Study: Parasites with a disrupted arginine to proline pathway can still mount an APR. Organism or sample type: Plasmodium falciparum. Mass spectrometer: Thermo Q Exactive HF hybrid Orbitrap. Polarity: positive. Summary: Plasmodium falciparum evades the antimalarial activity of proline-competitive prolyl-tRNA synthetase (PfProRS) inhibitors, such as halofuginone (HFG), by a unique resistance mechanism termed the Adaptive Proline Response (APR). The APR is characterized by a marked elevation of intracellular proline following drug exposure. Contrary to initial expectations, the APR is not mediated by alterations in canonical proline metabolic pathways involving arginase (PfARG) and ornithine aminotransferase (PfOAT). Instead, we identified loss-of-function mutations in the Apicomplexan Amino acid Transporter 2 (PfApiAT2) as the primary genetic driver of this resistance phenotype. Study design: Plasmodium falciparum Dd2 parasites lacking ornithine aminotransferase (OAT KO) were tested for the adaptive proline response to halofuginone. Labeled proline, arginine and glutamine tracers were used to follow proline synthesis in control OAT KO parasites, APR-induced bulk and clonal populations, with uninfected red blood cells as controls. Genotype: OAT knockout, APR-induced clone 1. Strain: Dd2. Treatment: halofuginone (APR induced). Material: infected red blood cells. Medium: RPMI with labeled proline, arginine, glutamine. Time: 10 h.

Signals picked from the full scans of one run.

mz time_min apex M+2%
300.289 5.92 4.6e5 -
102.128 5.93 6.6e5 -
158.027 5.93 1.8e6 -
98.512 5.93 1.8e6 -
216.085 5.93 1.1e6 -
287.888 5.93 7.4e5 -
100.076 5.94 2.7e6 -
186.222 5.94 4.9e5 -
130.159 5.95 2.4e6 -
118.065 5.95 7.2e5 -
110.020 5.96 1.8e6 -
74.096 5.96 1.5e6 -
144.982 5.96 9.1e5 -
180.990 5.96 5.1e5 -
100.076 5.96 3.2e6 -
172.956 5.96 2.9e6 -
98.512 5.96 2.5e6 -
287.888 5.96 1.0e6 9
159.969 5.96 9.5e5 5
195.088 5.96 9.1e5 -
523.855 5.96 8.4e5 -
231.170 5.96 7.8e5 -
97.969 5.96 7.2e5 -
113.964 5.96 6.7e5 -
202.217 5.96 6.6e5 -
318.886 5.96 6.1e5 -
138.995 5.96 5.8e5 -
89.507 5.96 5.4e5 -
328.915 5.96 5.0e5 -
482.828 5.96 5.0e5 9
139.963 5.96 4.3e5 -
636.423 5.96 3.9e5 7
196.170 5.97 3.3e6 -
230.248 5.97 7.8e5 -
634.407 5.97 6.0e5 -
187.225 5.98 1.8e6 -
202.217 5.98 8.2e5 -
272.294 5.98 3.9e5 -
131.162 5.98 3.8e6 -
110.020 5.98 1.6e6 -
98.512 5.99 2.4e6 -
158.027 5.99 1.8e6 -
131.930 5.99 1.3e6 -
174.953 5.99 1.1e6 -
284.331 5.99 7.5e5 -
102.128 5.99 6.7e5 -
89.507 5.99 5.8e5 -
100.076 6.00 3.1e6 -
217.155 6.00 1.8e6 -
118.065 6.00 7.0e5 -
199.189 6.00 6.5e5 -
124.087 6.00 2.4e6 -
172.133 6.01 7.8e5 -
172.956 6.01 1.1e6 -
98.512 6.01 7.6e5 -
102.128 6.01 6.4e5 -
118.065 6.02 6.5e5 -
608.392 6.03 1.3e6 8
100.076 6.04 3.1e6 -
112.051 6.04 5.0e5 -
244.263 6.04 1.4e6 -
102.128 6.05 6.2e5 -
124.087 6.05 2.3e6 -
203.139 6.05 7.5e5 -
100.076 6.06 2.9e6 -
197.173 6.06 4.2e5 -
594.376 6.07 3.8e5 -
100.076 6.07 3.0e6 -
158.027 6.07 1.6e6 -
244.093 6.08 2.7e6 -
124.087 6.08 2.2e6 -
558.318 6.08 1.5e6 7
187.144 6.08 5.8e5 -
746.569 6.08 4.7e5 12
112.051 6.09 3.3e6 -
203.139 6.10 3.0e6 -
244.093 6.10 2.8e6 1
266.074 6.10 2.3e6 -
102.128 6.10 6.5e5 -
554.287 6.10 4.5e5 -
182.985 6.10 2.4e6 -
172.956 6.10 1.0e6 30
556.303 6.10 9.0e5 -
523.855 6.10 6.0e5 -
110.020 6.10 3.8e5 -
158.027 6.11 1.7e6 -
187.144 6.11 8.1e5 -
112.051 6.11 3.7e6 -
100.076 6.11 3.0e6 -
487.178 6.11 1.8e6 -
141.000 6.11 6.3e5 -
187.144 6.12 8.4e5 -
141.959 6.12 2.1e6 -
112.051 6.13 3.2e6 -
530.288 6.13 3.1e6 5
100.076 6.14 3.0e6 -
203.139 6.14 2.9e6 -
508.303 6.14 7.0e5 5
523.855 6.14 6.8e5 -
182.985 6.14 2.4e6 -
172.133 6.14 7.7e5 -
102.128 6.14 6.3e5 -
432.280 6.14 3.9e5 -
100.076 6.15 3.0e6 -
118.065 6.15 6.7e5 -
141.000 6.15 6.4e5 -
100.076 6.16 3.1e6 -
182.985 6.16 1.9e6 -
197.173 6.17 4.2e5 -
158.027 6.18 1.8e6 -
102.128 6.18 6.5e5 -
100.076 6.18 3.2e6 -
112.051 6.19 2.9e6 -
102.128 6.19 6.3e5 -
455.188 6.21 2.5e6 2
124.087 6.21 2.2e6 -
250.080 6.21 1.0e6 -
228.098 6.21 8.9e5 -
187.225 6.22 2.3e6 -
172.956 6.23 8.8e5 -
146.980 6.23 4.9e5 -
118.065 6.23 6.0e5 -
195.088 6.25 8.5e5 -
523.855 6.25 8.1e5 -
197.173 6.25 4.5e5 -
124.087 6.26 2.1e6 -
83.060 6.27 6.5e5 -
135.067 6.27 6.3e5 -
113.035 6.27 6.3e5 -
118.086 6.27 6.1e5 -
141.959 6.27 3.6e6 -
172.956 6.27 2.1e6 34
158.027 6.27 1.6e6 -
98.512 6.27 1.0e6 -
131.930 6.27 8.2e5 -
110.020 6.27 7.1e5 -
482.828 6.27 4.0e5 -
113.964 6.27 3.8e5 -
100.076 6.28 3.2e6 -
124.087 6.28 2.1e6 -
144.982 6.29 3.5e6 44
195.088 6.29 8.2e5 -
187.225 6.29 2.2e6 -
159.969 6.29 5.3e5 -
287.888 6.29 5.2e5 -
97.969 6.29 4.3e5 -
196.170 6.30 3.3e6 -
118.065 6.30 5.9e5 -
194.115 6.31 4.4e5 -
235.180 6.32 1.3e6 -
287.888 6.32 5.6e5 -
100.076 6.32 3.2e6 -
141.000 6.32 6.4e5 -
158.027 6.33 1.8e6 -
118.065 6.33 6.0e5 -
127.073 6.33 5.0e5 -
144.982 6.34 2.2e6 -
172.133 6.34 6.7e5 -
100.076 6.34 3.0e6 -
130.159 6.35 2.4e6 -
124.087 6.35 2.2e6 -
195.088 6.35 8.7e5 -
158.027 6.36 1.5e6 -
141.000 6.36 5.5e5 -
102.128 6.37 8.9e5 -
502.293 6.37 4.2e5 -
170.081 6.37 4.2e5 -
100.076 6.38 2.8e6 -
158.027 6.38 1.5e6 -
194.116 6.38 5.1e5 -
144.982 6.39 1.6e6 -
236.114 6.39 8.5e5 -
100.076 6.40 2.8e6 -
146.980 6.40 7.2e5 -
165.113 6.40 4.7e5 -
158.027 6.40 1.5e6 -
102.128 6.42 8.7e5 -
100.076 6.42 3.0e6 -
124.087 6.42 2.1e6 -
144.982 6.42 1.5e6 -
143.118 6.42 5.1e5 -
146.980 6.43 6.7e5 -
203.053 6.43 6.0e5 -
102.128 6.43 8.9e5 -
288.289 6.45 2.5e6 -
195.088 6.45 8.3e5 -
194.115 6.45 6.2e5 -
100.076 6.46 2.9e6 -
197.173 6.46 3.9e5 -
203.053 6.46 9.8e5 -
182.985 6.47 1.7e6 10
141.959 6.47 1.4e6 4
172.956 6.47 6.8e5 -
523.855 6.47 5.3e5 9
144.982 6.48 1.4e6 -
124.087 6.48 2.1e6 -
118.065 6.48 5.8e5 -
141.000 6.49 5.3e5 -
194.115 6.49 6.3e5 -
158.027 6.50 1.5e6 -
143.118 6.50 9.8e5 -
158.027 6.51 1.5e6 -
141.000 6.51 5.6e5 -
197.173 6.51 4.2e5 -
144.982 6.51 1.3e6 -
195.088 6.51 7.8e5 -
293.084 6.51 5.9e5 -
124.087 6.52 2.7e6 -
182.985 6.53 6.5e5 -
156.138 6.53 1.2e6 -
100.112 6.54 4.1e5 -
124.087 6.56 3.3e6 -
171.149 6.56 1.6e6 -
165.113 6.56 1.5e6 -
144.982 6.56 1.3e6 -
101.071 6.56 6.6e5 -
146.980 6.56 6.0e5 -
101.071 6.57 6.5e5 -
158.027 6.57 1.3e6 -
124.087 6.58 3.8e6 -
116.107 6.58 4.2e5 -
144.982 6.60 1.2e6 -
139.123 6.60 4.8e5 -
100.112 6.61 8.1e5 -
182.985 6.61 7.8e5 -
143.118 6.61 1.4e6 -
195.088 6.61 7.8e5 -
141.959 6.61 6.9e5 -
141.000 6.62 5.9e5 -
158.027 6.62 1.8e6 -
74.096 6.64 1.9e6 -
143.118 6.64 1.4e6 -
101.071 6.64 1.1e6 -
101.071 6.65 1.2e6 -
182.985 6.65 5.1e5 -
155.154 6.65 4.6e5 -
279.093 6.65 9.2e5 -
130.159 6.65 8.4e5 -
184.073 6.66 4.4e5 -
766.573 6.66 1.7e6 -
102.128 6.67 1.9e6 -
118.065 6.67 4.8e5 -
196.170 6.67 2.5e6 -
114.066 6.67 4.0e5 -
184.073 6.68 8.2e5 -
794.604 6.68 5.6e5 -
187.225 6.69 1.0e6 -
86.950 6.69 5.0e5 -
102.128 6.69 2.2e6 -
101.071 6.69 9.5e5 -
796.584 6.70 1.1e6 -
770.605 6.70 3.9e5 -
87.622 6.71 6.3e5 -
87.398 6.71 4.3e5 -
86.951 6.71 8.8e5 -
198.185 6.71 3.1e6 -
768.589 6.71 9.7e5 -
794.568 6.71 7.4e5 -
86.951 6.71 5.6e5 -
87.062 6.71 4.1e5 -
102.128 6.72 2.0e6 -
205.097 6.72 9.0e5 -
798.599 6.72 4.8e5 -
778.537 6.72 4.3e5 -
158.027 6.72 1.1e6 -
188.071 6.72 5.8e5 -
87.622 6.74 3.0e6 -
744.590 6.74 1.8e6 -
87.734 6.74 1.3e6 -
197.151 6.74 8.1e5 -
768.553 6.74 4.5e5 -
428.373 6.74 3.4e6 4
87.398 6.74 2.3e6 -
87.399 6.74 1.3e6 -
87.623 6.74 1.3e6 -
742.574 6.74 1.3e6 -
87.510 6.74 1.1e6 -
87.174 6.74 1.0e6 -
87.511 6.74 7.0e5 -
87.175 6.74 6.8e5 -
196.648 6.74 5.7e5 -
182.985 6.74 5.7e5 -
197.154 6.74 4.8e5 -
87.286 6.74 4.8e5 -
196.651 6.74 4.5e5 -
87.622 6.75 2.8e6 -
141.959 6.75 1.2e6 -
730.573 6.75 5.9e5 13
172.956 6.75 4.9e5 -
118.086 6.75 3.9e5 -
84.508 6.75 2.6e6 -
124.087 6.75 2.0e6 -
158.027 6.76 1.7e6 -
86.065 6.76 3.8e5 -
84.509 6.78 3.9e6 -
763.592 6.78 3.8e6 -
770.567 6.78 9.3e5 -
791.634 6.78 4.1e5 -
84.619 6.78 3.0e6 -
84.731 6.78 7.6e5 -
190.144 6.79 2.0e6 -
84.284 6.79 1.7e6 -
190.395 6.79 8.9e5 -
184.073 6.80 3.4e6 -
84.620 6.80 2.3e6 -
84.284 6.80 1.8e6 -
190.146 6.80 1.5e6 -
190.398 6.80 7.0e5 -
84.732 6.80 9.5e5 -
189.640 6.80 5.2e5 -
189.643 6.80 4.3e5 -
81.617 6.81 3.8e5 -
124.087 6.81 1.5e6 -
744.553 6.82 3.2e6 -
82.951 6.82 5.4e5 -
755.539 6.82 6.0e5 -
198.185 6.83 2.7e6 -
100.076 6.83 2.3e6 -
196.170 6.83 2.1e6 -
81.505 6.84 7.1e5 -
100.076 6.84 1.8e6 -
81.393 6.84 1.7e6 -
81.394 6.84 1.2e6 -
742.537 6.84 7.3e5 -
183.136 6.84 4.4e5 -
718.537 6.85 3.5e6 -
81.617 6.85 3.2e6 -
198.185 6.85 2.6e6 -
81.618 6.85 2.0e6 -
754.535 6.85 1.4e6 -
81.729 6.85 1.4e6 -
81.729 6.85 9.7e5 -
183.640 6.85 8.0e5 -
183.643 6.85 6.3e5 -
81.617 6.85 2.7e6 -
124.087 6.85 2.4e6 -
728.521 6.85 2.1e6 -
774.564 6.85 7.3e5 -
124.087 6.86 2.7e6 -
118.065 6.86 5.3e5 -
101.071 6.87 1.2e6 -
258.170 6.88 5.6e5 -
702.506 6.88 4.2e5 -
78.503 6.88 5.4e5 -
174.136 6.88 7.7e5 -
143.118 6.88 6.0e5 -
726.504 6.88 4.2e5 -
124.087 6.89 3.0e6 -
196.170 6.89 2.5e6 -
100.076 6.89 2.7e6 -
130.159 6.89 4.8e5 -
692.521 6.90 1.0e6 12
776.579 6.90 8.1e5 -
141.959 6.90 5.0e5 -
182.985 6.90 4.6e5 -
778.595 6.90 4.5e5 -
173.130 6.91 9.7e5 -
198.185 6.91 3.6e6 -
101.071 6.92 1.3e6 -
143.118 6.92 5.6e5 -
679.509 6.92 5.0e5 -
182.985 6.92 5.5e5 -
141.959 6.92 4.9e5 -
130.159 6.92 4.6e5 -
196.170 6.93 2.7e6 -
166.086 6.93 1.4e6 -
678.506 6.93 1.3e6 -
138.128 6.93 5.1e5 -
127.125 6.94 1.5e6 2
182.985 6.95 6.0e5 -
118.065 6.95 5.5e5 -
141.000 6.95 7.1e5 -
218.100 6.96 6.8e5 -
100.076 6.96 2.4e6 -
138.128 6.96 6.7e5 -
101.071 6.97 1.3e6 -
141.000 6.97 4.5e5 -
198.185 6.98 3.6e6 -
118.065 6.99 4.9e5 -
101.071 6.99 1.4e6 -
187.225 7.00 9.3e5 -
130.159 7.00 5.5e5 -
124.087 7.01 1.9e6 -
74.096 7.01 1.6e6 -
182.081 7.01 5.3e5 -
195.088 7.01 4.6e5 -
216.085 7.02 6.7e5 -
175.140 7.02 4.0e5 -
173.130 7.02 3.8e5 -
100.076 7.02 2.4e6 -
74.096 7.03 1.8e6 -
146.165 7.03 8.9e5 -
182.081 7.04 1.3e6 -
704.485 7.04 4.4e5 -
124.087 7.04 2.8e6 -
74.096 7.04 2.0e6 -
102.128 7.04 6.9e5 -
365.277 7.04 5.3e5 -
343.295 7.05 4.9e5 -
124.087 7.06 2.6e6 -
